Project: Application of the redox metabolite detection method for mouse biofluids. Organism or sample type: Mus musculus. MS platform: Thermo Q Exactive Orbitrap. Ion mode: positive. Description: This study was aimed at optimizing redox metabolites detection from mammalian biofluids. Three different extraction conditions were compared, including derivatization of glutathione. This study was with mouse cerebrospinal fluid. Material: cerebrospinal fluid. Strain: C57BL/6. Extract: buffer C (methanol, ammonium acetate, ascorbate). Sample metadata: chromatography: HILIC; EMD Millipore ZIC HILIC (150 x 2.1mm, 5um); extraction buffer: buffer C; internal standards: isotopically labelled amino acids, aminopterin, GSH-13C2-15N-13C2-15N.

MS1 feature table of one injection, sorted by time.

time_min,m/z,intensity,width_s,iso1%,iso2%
0.14,247.226,2.3e4,17,-,-
0.17,847.753,2.4e4,6,-,-
0.19,158.190,2.9e4,14,-,-
0.19,238.099,2.4e4,32,-,-
0.24,183.101,3.1e4,27,-,-
0.24,713.646,2.7e4,18,-,-
0.24,200.201,2.7e4,26,-,-
0.24,362.210,2.2e4,17,-,-
0.27,75.102,6.5e4,23,-,-
0.27,322.258,3.5e4,44,-,-
0.27,116.016,2.4e4,66,-,-
0.32,139.075,3.1e4,110,-,-
0.32,185.153,2.8e4,18,-,-
0.32,410.186,2.2e4,12,-,-
0.32,108.081,2.1e4,9,-,-
0.32,195.138,2.1e4,12,-,-
0.32,477.324,2.0e4,14,-,-
0.32,156.102,2.0e4,14,-,-
0.34,657.584,3.0e4,122,-,-
0.34,130.065,2.2e4,21,-,-
0.34,888.798,2.1e4,15,-,-
0.39,621.438,2.6e4,39,-,-
0.39,404.236,2.0e4,9,-,-
0.42,229.086,2.3e4,14,-,-
0.42,227.200,2.1e4,9,-,-
0.42,180.110,1.8e4,18,-,-
0.42,133.101,1.7e4,12,-,-
0.44,890.813,3.2e4,119,-,-
0.44,251.070,2.7e4,74,-,-
0.44,535.265,2.6e4,15,-,-
0.44,685.615,2.3e4,6,-,-
0.47,168.138,3.0e4,15,-,-
0.47,811.755,2.9e4,51,-,-
0.47,280.162,2.8e4,12,-,-
0.47,203.143,2.6e4,115,-,-
0.47,215.164,2.4e4,33,-,-
0.47,172.097,2.2e4,20,-,-
0.47,112.076,2.1e4,11,-,-
0.47,96.044,1.9e4,21,-,-
0.49,369.351,2.7e4,94,-,-
0.49,193.122,2.7e4,14,-,-
0.52,448.350,2.4e4,24,-,-
0.52,250.891,2.3e4,14,-,-
0.54,140.107,2.9e4,36,-,-
0.54,405.299,2.6e4,36,-,-
0.54,151.075,1.9e4,15,-,-
0.57,118.086,2.5e4,17,-,-
0.57,337.143,2.3e4,44,-,-
0.57,145.122,2.3e4,21,-,-
0.59,752.514,3.3e4,23,-,-
0.59,472.363,2.6e4,12,-,-
0.59,87.044,2.6e4,41,-,-
0.59,273.253,2.5e4,26,-,-
0.59,278.247,2.4e4,18,-,-
0.59,284.294,2.0e4,24,-,-
0.62,225.196,2.4e4,74,-,-
0.62,760.218,2.1e4,8,-,-
0.62,600.467,1.9e4,24,-,-
0.64,74.103,3.2e4,32,-,-
0.64,872.767,2.7e4,42,-,-
0.64,213.185,2.3e4,35,-,-
0.64,319.283,2.2e4,14,-,-
0.64,417.238,1.9e4,11,-,-
0.67,540.446,2.5e4,21,-,-
0.69,806.721,3.5e4,38,-,-
0.69,124.112,2.1e4,12,-,-
0.69,137.096,1.9e4,12,-,-
0.72,304.899,2.4e4,27,-,-
0.74,821.740,3.7e4,133,-,-
0.74,91.054,3.1e4,63,-,-
0.74,177.112,2.9e4,9,-,-
0.74,366.873,2.7e4,6,-,-
0.74,410.186,2.6e4,20,-,-
0.74,759.220,2.4e4,8,-,-
0.74,164.067,2.4e4,14,-,-
0.74,200.201,2.2e4,38,-,-
0.74,221.074,2.1e4,11,-,-
0.77,140.118,2.9e4,137,-,-
0.77,109.101,2.4e4,47,-,-
0.79,187.180,2.0e4,11,-,-
0.82,155.047,2.7e4,44,-,-
0.82,238.099,2.6e4,26,-,-
0.82,194.154,2.0e4,14,-,-
0.85,217.107,3.3e4,45,-,-
0.85,158.190,2.8e4,20,-,-
0.87,629.553,2.8e4,32,-,-
0.87,279.180,2.2e4,17,-,-
0.87,220.199,2.0e4,23,-,-
0.90,169.133,3.4e4,119,-,-
0.90,665.465,2.7e4,36,-,-
0.90,337.296,2.6e4,94,-,-
0.90,445.333,2.3e4,11,-,-
0.90,136.112,2.0e4,15,-,-
0.90,170.117,1.9e4,14,-,-
0.92,354.123,3.2e4,63,-,-
0.92,710.627,2.8e4,47,-,-
0.92,118.065,2.4e4,12,-,-
0.92,138.055,2.2e4,38,-,-
0.92,256.175,1.8e4,14,-,-
0.95,236.113,2.6e4,38,-,-
0.95,247.226,2.3e4,32,-,-
0.95,417.039,2.1e4,15,-,-
0.97,766.689,3.8e4,45,-,-
0.97,638.571,2.6e4,11,-,-
1.00,121.040,2.7e4,81,-,-
1.00,272.258,2.7e4,26,-,-
1.00,333.299,2.6e4,38,-,-
1.02,168.123,3.5e4,95,-,-
1.02,358.201,3.0e4,121,-,-
1.02,926.812,2.7e4,50,-,-
1.02,213.185,1.9e4,15,-,-
1.02,248.142,1.8e4,14,-,-
1.05,128.143,1.7e4,8,-,-
1.07,236.059,3.4e4,77,-,-
1.07,181.122,2.9e4,21,-,-
1.07,872.767,2.8e4,8,-,-
1.07,180.110,2.7e4,39,-,-
1.07,839.785,2.6e4,62,-,-
1.07,480.233,2.2e4,12,-,-
1.10,136.076,2.5e4,38,-,-
1.12,121.101,1.9e4,32,-,-
1.15,173.119,3.1e4,124,-,-
1.15,169.086,2.2e4,27,-,-
1.17,338.341,2.1e4,30,-,-
1.17,118.123,1.6e4,8,-,-
1.20,370.431,2.5e4,12,-,-
1.20,122.096,2.4e4,59,-,-
1.20,118.086,1.8e4,24,-,-
1.22,346.310,2.7e4,44,-,-
1.22,76.103,2.3e4,12,-,-
1.22,250.891,2.3e4,29,-,-
1.22,411.179,2.1e4,15,-,-
1.22,371.162,1.8e4,9,-,-
1.25,853.800,3.0e4,98,-,-
1.25,278.268,3.0e4,122,-,-
1.25,866.812,2.8e4,29,-,-
1.25,275.258,2.6e4,56,-,-
1.25,158.165,2.4e4,12,-,-
1.25,752.513,2.4e4,35,-,-
1.25,196.126,2.2e4,27,-,-
1.25,417.039,2.0e4,6,-,-
1.25,235.154,2.0e4,26,-,-
1.27,198.112,2.4e4,15,-,-
1.27,170.117,2.0e4,8,-,-
1.27,326.146,1.8e4,23,-,-
1.30,466.410,2.2e4,30,-,-
1.30,168.138,2.1e4,14,-,-
1.30,410.186,1.9e4,35,-,-
1.32,685.615,2.7e4,47,-,-
1.32,284.294,2.4e4,23,-,-
1.32,439.381,2.3e4,17,-,-
1.32,626.534,2.0e4,18,-,-
1.32,154.086,2.0e4,12,-,-
1.35,157.170,3.4e4,115,-,-
1.35,337.143,2.9e4,33,-,-
1.35,158.190,2.6e4,18,-,-
1.35,125.107,1.9e4,9,-,-
1.35,708.512,1.7e4,9,-,-
1.37,277.237,2.7e4,12,-,-
1.37,140.107,2.6e4,21,-,-
1.37,404.235,2.5e4,71,-,-
1.37,279.180,2.4e4,15,-,-
1.37,847.755,2.2e4,30,-,-
1.37,195.138,1.9e4,8,-,-
1.37,425.364,1.7e4,9,-,-
1.40,306.300,3.0e4,54,-,-
1.40,137.096,2.4e4,21,-,-
1.40,215.164,2.4e4,38,-,-
1.42,164.067,2.8e4,56,-,-
1.42,118.065,2.2e4,12,-,-
1.42,159.065,2.0e4,9,-,-
1.45,155.047,2.7e4,24,-,-
1.45,111.055,2.2e4,38,-,-
1.47,308.279,3.9e4,95,-,-
1.47,128.071,3.1e4,32,-,-
1.47,142.086,2.7e4,47,-,-
1.47,143.081,1.7e4,20,-,-
1.50,336.105,2.5e4,32,-,-
1.50,187.133,1.5e4,18,-,-
1.52,75.103,2.0e4,11,-,-
1.55,127.112,3.3e4,35,-,-
1.55,452.394,3.1e4,66,-,-
1.55,217.107,2.6e4,21,-,-
1.55,764.674,2.6e4,9,-,-
1.55,175.112,2.5e4,80,-,-
1.55,891.818,2.1e4,18,-,-
1.55,120.089,1.9e4,20,-,-
1.57,193.170,3.3e4,59,-,-
1.57,319.284,2.8e4,27,-,-
1.57,136.076,2.5e4,8,-,-
1.57,74.060,2.5e4,68,-,-
1.57,417.039,2.5e4,24,-,-
1.57,200.201,2.4e4,26,-,-
1.60,339.311,7.6e4,78,22,-
1.60,811.755,3.0e4,47,-,-
1.60,74.114,3.0e4,18,-,-
1.60,872.767,2.9e4,36,-,-
1.60,535.265,2.6e4,42,-,-
1.60,183.138,2.2e4,44,-,-
1.62,364.136,3.1e4,94,-,-
